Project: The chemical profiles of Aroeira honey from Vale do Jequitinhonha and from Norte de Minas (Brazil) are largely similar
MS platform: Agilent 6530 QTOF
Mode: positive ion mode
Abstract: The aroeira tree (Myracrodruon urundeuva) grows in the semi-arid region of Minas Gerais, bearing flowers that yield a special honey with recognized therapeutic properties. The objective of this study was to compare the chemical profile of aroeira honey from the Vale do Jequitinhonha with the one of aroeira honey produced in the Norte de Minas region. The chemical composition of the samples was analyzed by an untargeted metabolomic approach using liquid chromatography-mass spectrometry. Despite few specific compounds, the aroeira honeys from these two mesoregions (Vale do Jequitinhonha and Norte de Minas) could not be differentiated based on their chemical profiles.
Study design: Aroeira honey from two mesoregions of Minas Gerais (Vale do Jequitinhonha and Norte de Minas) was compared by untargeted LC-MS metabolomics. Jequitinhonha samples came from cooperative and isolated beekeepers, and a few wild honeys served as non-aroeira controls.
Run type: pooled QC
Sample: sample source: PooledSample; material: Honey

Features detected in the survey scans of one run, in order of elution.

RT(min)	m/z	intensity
2.69	351.067	1.7e3
2.69	246.131	1.6e3
2.69	407.105	1.5e3
2.69	513.124	1.5e3
2.69	376.160	1.5e3
2.69	273.030	1.3e3
2.69	149.061	1.1e3
2.70	547.145	5.0e3
2.70	354.107	4.9e3
2.70	264.076	4.3e3
2.70	516.162	4.1e3
2.70	370.085	3.1e3
2.70	188.093	3.1e3
2.70	337.023	2.8e3
2.70	143.081	2.5e3
2.70	721.149	2.4e3
2.70	331.061	2.4e3
2.70	156.102	2.2e3
2.70	597.184	2.1e3
2.70	264.143	2.1e3
2.70	394.171	2.0e3
2.70	175.020	1.4e3
2.70	649.128	1.3e3
2.70	423.078	1.3e3
2.70	200.125	1.3e3
2.70	549.093	1.1e3
2.70	397.042	4.5e3
2.70	664.205	4.1e3
2.70	146.117	3.9e3
2.70	502.153	3.7e3
2.70	158.081	3.3e3
2.70	579.100	3.2e3
2.70	273.075	3.2e3
2.70	361.080	3.0e3
2.70	274.129	3.0e3
2.70	739.160	2.6e3
2.70	190.107	2.4e3
2.70	379.034	1.9e3
2.70	229.030	1.7e3
2.70	1047.291	1.7e3
2.70	350.116	1.5e3
2.70	345.103	1.5e3
2.70	202.108	1.2e3
2.70	107.050	1.1e3
2.70	306.153	1.1e3
2.71	261.028	3.2e3
2.71	245.052	3.1e3
2.71	293.170	2.4e3
2.71	319.061	2.1e3
2.71	125.047	2.0e3
2.71	117.055	1.7e3
2.71	152.023	1.5e3
2.71	641.099	1.4e3
2.71	184.095	1.4e3
2.71	577.105	1.3e3
2.71	595.071	1.2e3
2.72	307.012	3.8e3
2.72	152.986	3.6e3
2.72	533.154	3.6e3
2.72	295.010	2.9e3
2.72	110.059	2.7e3
2.72	204.086	2.2e3
2.72	247.077	1.9e3
2.72	171.022	1.7e3
2.72	275.993	1.6e3
2.72	369.107	1.5e3
2.72	435.018	1.4e3
2.72	548.152	1.4e3
2.72	156.020	1.3e3
2.72	149.059	1.2e3
2.72	371.088	1.2e3
2.72	210.968	1.1e3
2.72	921.214	1.1e3
2.73	187.019	3.8e3
2.73	382.084	3.1e3
2.73	280.127	2.9e3
2.73	368.112	2.4e3
2.73	199.021	1.9e3
2.73	205.030	1.7e3
2.73	530.159	1.6e3
2.73	215.110	1.5e3
2.73	192.045	1.4e3
2.73	761.158	1.3e3
2.73	436.133	1.2e3
2.73	740.163	1.1e3
2.74	143.019	5.0e3
2.74	182.997	4.1e3
2.74	219.018	3.6e3
2.74	277.050	2.9e3
2.74	145.011	2.8e3
2.74	167.024	2.8e3
2.74	759.163	2.5e3
2.74	289.050	2.4e3
2.74	114.998	1.9e3
2.74	211.018	1.4e3
2.74	301.051	1.4e3
2.74	100.932	1.3e3
2.74	140.023	1.2e3
2.74	183.024	1.2e3
2.75	234.990	4.1e3
2.75	291.039	3.4e3
2.75	289.001	3.3e3
2.75	243.018	1.9e3
2.75	123.046	1.7e3
2.75	129.074	1.6e3
2.75	156.958	1.4e3
2.75	273.026	1.4e3
2.76	295.013	2.6e3
2.76	241.028	1.8e3
2.76	495.019	1.4e3
2.76	169.009	3.5e3
2.76	241.028	2.1e3
2.76	271.043	2.1e3
2.76	137.018	2.0e3
2.76	132.102	1.9e3
2.76	136.045	1.6e3
2.76	161.062	1.3e3
2.76	263.562	1.2e3
2.77	198.969	4.3e3
2.77	261.030	2.8e3
2.77	146.023	2.7e3
2.77	581.098	1.3e3
2.78	433.020	3.4e3
2.78	159.023	2.1e3
2.78	279.038	1.8e3
2.78	279.001	1.4e3
2.78	121.029	1.2e3
2.78	581.091	1.1e3
2.79	198.089	2.9e3
2.79	161.029	2.5e3
2.79	110.012	1.7e3
2.79	152.025	1.4e3
2.79	205.054	1.3e3
2.79	101.023	1.2e3
2.80	286.093	2.9e3
2.80	325.022	2.8e3
2.80	310.146	2.2e3
2.80	110.067	1.8e3
2.80	325.074	1.6e3
2.80	274.089	1.6e3
2.80	157.049	1.4e3
2.80	252.955	1.3e3
2.80	217.123	1.1e3
2.80	336.099	1.1e3
2.80	297.074	1.1e3
2.81	233.115	3.3e3
2.81	321.049	2.6e3
2.81	230.102	2.1e3
2.81	204.979	1.6e3
2.81	175.019	1.6e3
2.81	322.121	1.6e3
2.81	585.114	1.6e3
2.81	265.050	1.5e3
2.81	293.071	1.5e3
2.81	266.075	1.4e3
2.81	608.188	1.3e3
2.81	273.029	1.2e3
2.81	207.057	1.2e3
2.81	451.142	1.1e3
2.81	174.969	4.6e3
2.81	265.004	3.3e3
2.81	397.095	3.1e3
2.81	422.166	2.9e3
2.81	287.074	2.9e3
2.81	415.103	2.7e3
2.81	377.103	2.7e3
2.81	170.034	2.7e3
2.81	140.963	2.4e3
2.81	325.111	1.4e3
2.81	188.971	1.3e3
2.81	475.073	1.2e3
2.81	129.056	1.2e3
2.81	227.047	1.1e3
2.82	125.021	4.7e3
2.82	185.039	4.3e3
2.82	128.986	2.9e3
2.82	445.113	2.4e3
2.82	133.050	2.3e3
2.82	577.153	2.3e3
2.82	101.008	2.2e3
2.82	131.017	2.1e3
2.82	627.120	1.7e3
2.82	197.038	1.5e3
2.82	495.076	1.5e3
2.82	112.992	1.3e3
2.82	184.064	1.3e3
2.82	190.109	1.3e3
2.82	173.004	1.3e3
2.82	241.073	1.2e3
2.82	301.046	1.1e3
2.83	307.061	4.3e3
2.83	249.032	2.9e3
2.83	309.051	2.8e3
2.83	295.064	2.7e3
2.83	427.076	1.9e3
2.83	126.970	1.9e3
2.83	129.053	1.5e3
2.83	379.036	1.4e3
2.83	437.058	1.4e3
2.83	100.936	1.4e3
